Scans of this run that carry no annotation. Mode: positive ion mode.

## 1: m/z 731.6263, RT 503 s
**Very strong (> 70 %)** 731.619
**Medium (10–30 %)** 646.541
**Weak (≤ 10 %)** 59.063 69.048 184.076 382.307 590.568 590.601 612.616 630.601 630.630 635.489 645.558 646.583 671.469 671.509 671.559 671.614 695.537 714.601

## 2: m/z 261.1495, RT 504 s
**Very strong (> 70 %)** 98.976
**Medium (10–30 %)** 99.977 140.999 160.029 201.047
**Weak (≤ 10 %)** 59.057 99.987 159.005 200.057 200.988 201.071

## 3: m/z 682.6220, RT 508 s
**Very strong (> 70 %)** 382.302 383.305
**Strong (30–70 %)** 381.300 605.539 665.463
**Weak (≤ 10 %)** 59.062 497.267 553.326 604.538 609.395 665.551

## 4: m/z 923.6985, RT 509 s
**Very strong (> 70 %)** 645.542
**Medium (10–30 %)** 301.140
**Weak (≤ 10 %)** 644.597

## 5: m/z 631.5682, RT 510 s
**Very strong (> 70 %)** 264.269 265.272
**Strong (30–70 %)** 613.613
**Medium (10–30 %)** 252.268 282.280 283.283 601.614
**Weak (≤ 10 %)** 253.271 293.286

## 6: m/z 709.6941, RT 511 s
**Very strong (> 70 %)** 709.703
**Medium (10–30 %)** 88.112
**Weak (≤ 10 %)** 59.063 60.064 60.084 264.266 339.296 410.345 495.267 604.599 604.633 608.400 622.607 622.626 632.619 632.640 633.630 650.632 650.652 664.463 692.469 692.489

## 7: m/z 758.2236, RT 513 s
**Very strong (> 70 %)** 758.224
**Medium (10–30 %)** 281.051 429.089 503.107
**Weak (≤ 10 %)** 147.065 184.073 207.032 221.084 266.999 295.104 326.966 341.018 355.070 415.038 741.193

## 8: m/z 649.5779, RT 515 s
**Very strong (> 70 %)** 631.622
**Medium (10–30 %)** 264.267 265.272
**Weak (≤ 10 %)** 262.252 263.257 341.306 613.614 631.553

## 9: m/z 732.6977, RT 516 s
**Very strong (> 70 %)** 732.697
**Strong (30–70 %)** 184.073
**Medium (10–30 %)** 647.614 672.631
**Weak (≤ 10 %)** 59.063 591.548 591.598 656.637 672.571 674.619 715.526 730.214

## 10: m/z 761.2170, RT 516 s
**Very strong (> 70 %)** 761.219
**Medium (10–30 %)** 184.073
**Weak (≤ 10 %)** 185.075 221.086 222.085 281.049 282.051 283.048 342.023 343.016 355.070 357.069 358.068 416.037 418.033 430.085 431.091 448.340 504.111 505.100 506.105 758.811

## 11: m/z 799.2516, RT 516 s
**Very strong (> 70 %)** 799.250
**Weak (≤ 10 %)** 59.064 149.024 167.036 391.284 391.304 392.280 392.294 497.425 499.384 525.427 526.421 579.527 658.584 672.624 695.588 695.621 739.530 740.538 750.612 764.562 796.702

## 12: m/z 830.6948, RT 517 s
**Very strong (> 70 %)** 830.699
**Medium (10–30 %)** 689.641 770.597
**Weak (≤ 10 %)** 184.073 369.350 512.333 668.678 672.556 723.333 752.587 770.541

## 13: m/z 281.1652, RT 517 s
**Very strong (> 70 %)** 150.026 151.028
**Strong (30–70 %)** 149.023
**Medium (10–30 %)** 207.091 281.165
**Weak (≤ 10 %)** 206.086

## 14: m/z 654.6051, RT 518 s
**Very strong (> 70 %)** 619.567 654.613
**Medium (10–30 %)** 327.290 355.319
**Weak (≤ 10 %)** 313.275 339.290 341.307 353.305 367.320 381.339 636.643 637.576

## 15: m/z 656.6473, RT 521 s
**Very strong (> 70 %)** 439.378 656.652
**Medium (10–30 %)** 411.348 467.410 621.577
**Weak (≤ 10 %)** 309.042 383.320 495.437 591.362

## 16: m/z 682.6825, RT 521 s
**Very strong (> 70 %)** 665.459 682.679
**Medium (10–30 %)** 553.333 609.391 619.627 647.590 665.587
**Weak (≤ 10 %)** 59.063 383.322 496.267 497.271 552.335 608.385 609.417 665.614

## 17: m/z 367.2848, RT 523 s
**Very strong (> 70 %)** 88.112
**Strong (30–70 %)** 89.115

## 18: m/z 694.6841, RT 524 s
**Very strong (> 70 %)** 579.535
**Strong (30–70 %)** 694.676
**Medium (10–30 %)** 395.316 659.589 677.599
**Weak (≤ 10 %)** 59.062 341.305 342.309 343.311 391.320 392.326 393.329 575.500 603.532

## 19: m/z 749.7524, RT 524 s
**Very strong (> 70 %)** 749.749
**Medium (10–30 %)** 88.113 644.649 723.583
**Weak (≤ 10 %)** 184.079 430.336 433.301 495.244 630.618 632.647 644.607 662.639 689.507

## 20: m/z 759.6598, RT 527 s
**Very strong (> 70 %)** 184.074
**Medium (10–30 %)** 59.063 185.078 618.631
**Weak (≤ 10 %)** 282.054 341.022 355.067 413.274 429.092 618.657 658.597 658.645 674.616 674.635 699.512 757.161

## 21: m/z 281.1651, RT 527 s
**Very strong (> 70 %)** 150.026 151.027
**Strong (30–70 %)** 149.022
**Medium (10–30 %)** 207.091 281.166
**Weak (≤ 10 %)** 121.028 205.086 206.089

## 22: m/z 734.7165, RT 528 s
**Very strong (> 70 %)** 734.715
**Strong (30–70 %)** 184.072
**Weak (≤ 10 %)** 59.063 185.073 369.355 410.327 549.483 609.240 609.272 639.310 649.582 658.637 732.222

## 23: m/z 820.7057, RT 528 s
**Very strong (> 70 %)** 820.701
**Strong (30–70 %)** 521.417
**Medium (10–30 %)** 603.530
**Weak (≤ 10 %)** 493.385 575.505 631.561 647.554 679.566 725.617 743.636 785.656 803.676

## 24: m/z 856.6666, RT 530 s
**Very strong (> 70 %)** 715.657
**Strong (30–70 %)** 761.506 791.560
**Medium (10–30 %)** 773.539 821.587
**Weak (≤ 10 %)** 184.072 773.570

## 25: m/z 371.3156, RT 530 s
**Very strong (> 70 %)** 59.062 371.310
**Strong (30–70 %)** 129.057 259.191
**Medium (10–30 %)** 55.058 88.116 102.125 111.046 147.066 268.983 284.202 354.181 356.234
**Weak (≤ 10 %)** 57.071 156.142 241.175

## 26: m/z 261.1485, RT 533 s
**Very strong (> 70 %)** 98.975 159.029
**Strong (30–70 %)** 99.978 158.992 160.036 227.190
**Medium (10–30 %)** 131.084 139.997 141.011 141.040 159.996 201.056 219.074 220.064 222.913 244.157 249.830
**Weak (≤ 10 %)** 140.009 142.032 159.000 201.073 261.150

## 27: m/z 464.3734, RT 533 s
**Very strong (> 70 %)** 74.098
**Medium (10–30 %)** 343.023 431.092 447.138
**Weak (≤ 10 %)** 431.067

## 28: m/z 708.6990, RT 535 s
**Very strong (> 70 %)** 409.331 708.692
**Strong (30–70 %)** 603.535
**Medium (10–30 %)** 59.063
**Weak (≤ 10 %)** 381.301 631.564 632.637

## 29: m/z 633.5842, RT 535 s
**Very strong (> 70 %)** 264.269 265.272
**Strong (30–70 %)** 615.626
**Medium (10–30 %)** 282.280 283.281
**Weak (≤ 10 %)** 252.268 253.270 603.627

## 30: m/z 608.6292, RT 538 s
**Very strong (> 70 %)** 608.633
**Medium (10–30 %)** 268.300 590.627
**Weak (≤ 10 %)** 218.103 286.305 286.319 313.134 340.357 588.754 591.344 591.375 591.599 591.627

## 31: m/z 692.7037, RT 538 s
**Very strong (> 70 %)** 414.269
**Strong (30–70 %)** 413.264 577.520 692.703
**Medium (10–30 %)** 301.140 302.142

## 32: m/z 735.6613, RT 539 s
**Very strong (> 70 %)** 184.071
**Strong (30–70 %)** 59.062 435.348 492.409 520.449
**Medium (10–30 %)** 102.128 185.077 409.322 436.337 436.356 437.346 438.346 464.378 491.410 518.421 546.448 548.481 610.248 630.569 718.471 718.628 733.266

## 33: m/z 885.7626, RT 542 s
**Very strong (> 70 %)** 586.479 603.533
**Medium (10–30 %)** 575.502
**Weak (≤ 10 %)** 614.512 755.579 769.599 867.716

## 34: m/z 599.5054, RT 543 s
**Very strong (> 70 %)** 599.505
**Weak (≤ 10 %)** 59.062 145.101 283.259 301.148 313.333 321.150 321.240 413.265 539.247 581.555

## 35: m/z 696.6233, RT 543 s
**Very strong (> 70 %)** 696.617
**Medium (10–30 %)** 397.332 423.353 577.517 581.544 661.604
**Weak (≤ 10 %)** 203.177 217.193 245.192 339.287 369.306 369.333 425.365 511.235 579.518 652.654 660.678 661.566 678.634 678.680 679.609 679.668

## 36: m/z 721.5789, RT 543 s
**Very strong (> 70 %)** 721.576
**Medium (10–30 %)** 686.614
**Weak (≤ 10 %)** 59.063 341.305 397.272 420.356 580.539 704.626

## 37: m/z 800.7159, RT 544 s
**Very strong (> 70 %)** 800.708
**Medium (10–30 %)** 102.127
**Weak (≤ 10 %)** 149.025 150.030 184.074 391.281 392.284 392.303 393.285 481.429 509.454 523.485 524.461 551.500 659.580 659.608 696.618 696.656 699.591 699.622 782.726 783.565

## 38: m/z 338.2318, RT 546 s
**Very strong (> 70 %)** 59.063
**Medium (10–30 %)** 60.064 60.082 279.154 321.297
**Weak (≤ 10 %)** 88.111 149.024 254.164 280.084 280.100 296.193

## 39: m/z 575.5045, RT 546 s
**Very strong (> 70 %)** 575.504
**Medium (10–30 %)** 149.022 279.159 280.164
**Weak (≤ 10 %)** 150.026 205.085 206.088 237.214 296.190

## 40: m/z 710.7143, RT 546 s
**Very strong (> 70 %)** 493.424
**Strong (30–70 %)** 439.378 465.394 521.454
**Medium (10–30 %)** 411.345 467.408 675.615

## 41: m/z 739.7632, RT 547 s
**Very strong (> 70 %)** 739.755
**Strong (30–70 %)** 59.063
**Medium (10–30 %)** 88.112 704.580
**Weak (≤ 10 %)** 349.235 465.390 523.467 634.637 652.651 686.551 704.596 722.603 722.696

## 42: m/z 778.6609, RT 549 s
**Very strong (> 70 %)** 778.651
**Strong (30–70 %)** 743.619
**Medium (10–30 %)** 221.047 473.327
**Weak (≤ 10 %)** 209.009 461.288 713.576 725.614 760.634 761.630

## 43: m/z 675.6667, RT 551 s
**Very strong (> 70 %)** 640.629
**Strong (30–70 %)** 360.352
**Medium (10–30 %)** 675.666

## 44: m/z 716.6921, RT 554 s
**Very strong (> 70 %)** 716.693
**Medium (10–30 %)** 59.063
**Weak (≤ 10 %)** 575.498 601.513 699.600 714.428

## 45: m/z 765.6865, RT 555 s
**Very strong (> 70 %)** 680.620 765.682
**Medium (10–30 %)** 683.630 703.613
**Weak (≤ 10 %)** 59.062 102.128 577.515

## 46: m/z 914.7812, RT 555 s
**Very strong (> 70 %)** 914.790
**Medium (10–30 %)** 603.536 604.537 614.513 615.516 879.745
**Weak (≤ 10 %)** 259.207 339.290 573.491 575.504 597.486 854.581 855.741 861.742 897.778

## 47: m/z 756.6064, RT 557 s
**Very strong (> 70 %)** 756.604
**Medium (10–30 %)** 337.240 696.587
**Weak (≤ 10 %)** 397.289 636.524 697.477

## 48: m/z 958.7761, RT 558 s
**Very strong (> 70 %)** 680.620
**Medium (10–30 %)** 301.140
**Weak (≤ 10 %)** 663.451

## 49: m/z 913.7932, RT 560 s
**Very strong (> 70 %)** 603.534 614.514
**Weak (≤ 10 %)** 797.627 878.734 895.739 896.759

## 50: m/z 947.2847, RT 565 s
**Very strong (> 70 %)** 947.281
**Weak (≤ 10 %)** 59.063 601.516 603.542 883.765 883.788 884.751 884.783 887.608 944.753

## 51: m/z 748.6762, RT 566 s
**Very strong (> 70 %)** 713.640 748.687
**Medium (10–30 %)** 731.633 731.751
**Weak (≤ 10 %)** 337.280 339.289 423.380 451.422 607.549 633.570 730.703 731.668

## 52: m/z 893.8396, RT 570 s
**Very strong (> 70 %)** 576.507 604.539 858.763
**Strong (30–70 %)** 575.504 603.534
**Medium (10–30 %)** 578.521 602.523 876.774
**Weak (≤ 10 %)** 577.520 593.508 594.514 601.518 840.754

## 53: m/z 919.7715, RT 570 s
**Very strong (> 70 %)** 884.779
**Strong (30–70 %)** 602.523
**Medium (10–30 %)** 601.520 603.536 604.539 866.767

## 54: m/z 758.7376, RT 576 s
**Very strong (> 70 %)** 758.738
**Medium (10–30 %)** 184.072 264.268 502.494
**Weak (≤ 10 %)** 236.232 280.258 374.382 503.097 558.468 740.729 756.211

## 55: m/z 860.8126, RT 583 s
**Very strong (> 70 %)** 549.486 577.518
**Strong (30–70 %)** 843.707
**Medium (10–30 %)** 339.292 575.502 825.693
**Weak (≤ 10 %)** 88.113 313.274 547.476 561.454 573.483 587.471

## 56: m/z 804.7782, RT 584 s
**Very strong (> 70 %)** 804.769
**Strong (30–70 %)** 522.524
**Medium (10–30 %)** 533.457 540.534 786.769
**Weak (≤ 10 %)** 284.294 504.512 505.424 507.441 519.441 547.471 549.487 561.487 573.487 575.506 589.517 787.684

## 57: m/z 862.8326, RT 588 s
**Very strong (> 70 %)** 88.113 575.501
**Strong (30–70 %)** 603.535
**Medium (10–30 %)** 577.515
**Weak (≤ 10 %)** 549.489 563.471 845.722

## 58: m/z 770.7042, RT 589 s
**Very strong (> 70 %)** 770.702
**Medium (10–30 %)** 524.467 552.494
**Weak (≤ 10 %)** 467.411 468.413 469.418 470.419 471.428 495.436 496.435 497.439 498.450 499.446 521.452 523.462 525.469 549.482 551.484 551.509 553.503 581.532 629.543

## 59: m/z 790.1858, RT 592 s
**Very strong (> 70 %)** 649.510
**Strong (30–70 %)** 519.445 521.446 549.479 605.537 649.537
**Medium (10–30 %)** 490.500 491.416 493.415 493.437 517.426 521.470 523.473 545.459 547.461 547.482 549.501 573.495 575.515 577.520 605.571 732.562

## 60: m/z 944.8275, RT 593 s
**Very strong (> 70 %)** 944.819
**Medium (10–30 %)** 603.534 617.513 645.545 927.801
**Weak (≤ 10 %)** 339.290 599.503 604.544 605.544 619.528 627.532 629.549 631.566 909.790

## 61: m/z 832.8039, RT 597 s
**Very strong (> 70 %)** 550.555 561.488
**Strong (30–70 %)** 533.455 547.471 814.796
**Medium (10–30 %)** 522.525 535.472 573.488 575.500 577.517 589.519 815.710
**Weak (≤ 10 %)** 532.543 563.506 568.566 601.519 604.599 800.648

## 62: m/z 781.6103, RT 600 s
**Very strong (> 70 %)** 536.475
**Strong (30–70 %)** 197.080 481.424 482.429 496.442 507.442 508.444 510.459 522.460 524.477 535.479 550.490 564.508
**Medium (10–30 %)** 495.440 509.453 521.455 523.469 538.485 538.506 549.483 552.506 578.522

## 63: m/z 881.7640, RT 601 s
**Very strong (> 70 %)** 197.080 864.694
**Medium (10–30 %)** 198.084 846.678
**Weak (≤ 10 %)** 135.116 149.132 163.147 177.163 189.162 203.178 237.111 251.127 263.127 782.615 799.679 832.670

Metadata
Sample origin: Homo sapiens
Strain: HuH-7_Lok
Dose: 200 µM oleate for 24 h
Medium: delipidated serum DMEM
Material: HuH-7_Lok liver cell line cells
Treatment: BSA-oleate
Genotype: PNPLA3 I148M variant overexpression
Title: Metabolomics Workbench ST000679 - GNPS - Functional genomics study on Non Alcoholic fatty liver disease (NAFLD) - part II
